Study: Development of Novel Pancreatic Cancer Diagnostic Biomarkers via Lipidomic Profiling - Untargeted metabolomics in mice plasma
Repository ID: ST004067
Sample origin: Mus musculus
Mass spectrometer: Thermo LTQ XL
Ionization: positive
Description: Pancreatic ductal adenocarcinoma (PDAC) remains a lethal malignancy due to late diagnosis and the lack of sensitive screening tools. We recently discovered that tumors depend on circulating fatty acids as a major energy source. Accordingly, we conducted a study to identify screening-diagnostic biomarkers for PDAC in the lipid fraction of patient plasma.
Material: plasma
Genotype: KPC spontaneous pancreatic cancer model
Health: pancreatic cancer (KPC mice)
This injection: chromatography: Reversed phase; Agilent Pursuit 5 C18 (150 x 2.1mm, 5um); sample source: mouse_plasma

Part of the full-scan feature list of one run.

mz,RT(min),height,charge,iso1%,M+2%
171.098,9.41,4.5e5,-,-,-
272.293,9.43,5.2e5,-,-,-
369.350,9.45,1.5e6,-,-,-
536.573,9.45,6.7e5,-,-,-
104.106,9.51,7.4e5,-,-,-
272.294,9.66,5.4e5,-,-,-
259.201,9.67,1.2e6,-,-,-
259.189,9.74,1.4e6,-,-,-
258.278,9.79,6.1e6,-,-,-
259.269,9.79,1.3e6,-,-,-
259.281,9.86,1.1e6,-,-,-
259.203,9.92,1.3e6,-,-,-
536.574,10.04,4.4e6,1,34,-
601.546,10.09,8.8e5,-,-,-
259.201,10.27,1.2e6,-,-,-
259.281,10.27,8.0e5,-,-,-
494.526,10.27,6.1e5,-,-,-
104.106,10.31,7.2e5,-,-,-
391.282,10.35,1.0e6,-,-,-
259.189,10.39,1.3e6,-,-,-
279.158,10.41,1.6e6,-,-,-
272.293,10.46,5.5e5,-,-,-
259.189,10.55,1.3e6,-,-,-
259.281,10.61,9.1e5,-,-,-
259.268,10.69,8.6e5,-,-,-
259.201,10.75,1.1e6,-,-,-
383.815,11.04,8.6e5,-,-,-
461.354,11.24,8.9e5,-,-,-
149.022,11.44,1.3e6,-,-,-
115.014,11.46,5.9e5,-,-,-
369.350,11.66,1.4e6,-,-,-
719.571,11.66,8.6e5,-,-,-
115.014,11.71,5.4e5,-,-,-
629.578,11.78,1.0e6,-,-,-
365.301,12.00,9.5e5,-,-,-
522.558,12.05,6.7e5,-,-,-
83.046,12.30,7.1e5,-,-,-
393.296,12.32,7.4e5,-,-,-
879.737,12.74,6.3e5,-,-,-
83.046,12.85,7.2e5,-,-,-
282.174,12.85,5.2e5,-,-,-
905.753,13.21,5.7e5,-,-,-
171.098,13.22,7.4e5,-,-,-
226.950,13.37,6.0e5,-,-,-
369.350,13.39,5.0e6,1,27,-
143.045,13.39,1.2e6,-,-,-
695.571,13.40,3.4e6,1,47,-
365.301,13.46,6.3e5,-,-,-
533.524,13.50,8.2e6,1,34,-
226.950,13.75,7.2e5,-,-,-
185.092,13.82,1.5e6,-,-,-
115.014,13.82,7.6e5,-,-,-
393.296,13.82,7.1e5,-,-,-
281.171,13.83,4.0e6,-,-,-
209.051,13.83,1.2e6,-,-,-
365.301,14.58,1.0e6,-,-,-
158.963,14.66,5.6e5,-,-,-
282.174,14.70,6.0e5,-,-,-
158.963,14.74,5.3e5,-,-,-
309.202,14.76,9.7e5,-,-,-
414.267,14.76,5.0e5,-,-,-
413.264,14.87,2.0e6,1,25,-
158.963,15.09,5.7e5,-,-,-
370.353,15.56,1.6e6,-,-,-
673.577,15.58,6.2e5,-,-,-
671.571,15.60,6.1e6,1,47,-
393.296,15.60,6.1e5,-,-,-
369.350,15.61,5.9e6,-,-,-
561.555,16.15,1.7e6,1,38,-
370.353,16.36,5.5e5,-,-,-
282.174,16.51,5.2e5,-,-,-
302.143,16.60,1.4e6,-,-,-
259.189,16.66,1.4e6,-,-,-
301.140,16.75,8.4e6,-,-,-
393.296,16.75,7.1e5,-,-,-
83.046,16.75,6.9e5,-,-,-
282.174,16.75,5.5e5,-,-,-
414.267,16.76,4.8e5,-,-,-
171.098,16.86,7.6e5,-,-,-
282.174,17.03,5.3e5,-,-,-
83.046,17.16,6.0e5,-,-,-
195.035,17.30,6.7e5,-,-,-
288.289,17.36,3.7e5,-,-,-
179.063,17.43,3.3e5,-,-,-
226.950,17.51,3.2e6,-,-,-
158.963,17.52,2.1e6,-,-,-
83.046,17.52,1.1e6,-,-,-
294.938,17.55,6.7e5,-,-,-
90.976,17.56,1.1e6,-,-,-
362.925,17.58,6.1e5,-,-,-
134.117,17.58,5.6e5,-,-,-
118.122,17.58,5.1e5,-,-,-
288.921,17.65,4.5e5,-,-,-
220.933,17.66,5.6e5,-,-,-
145.016,17.73,7.9e6,-,-,-
205.074,17.73,6.2e6,1,8,-
129.039,17.73,1.0e6,-,-,-
189.096,17.74,3.8e6,1,12,-
161.065,17.74,1.1e6,-,-,-
274.974,17.74,5.6e5,-,-,-
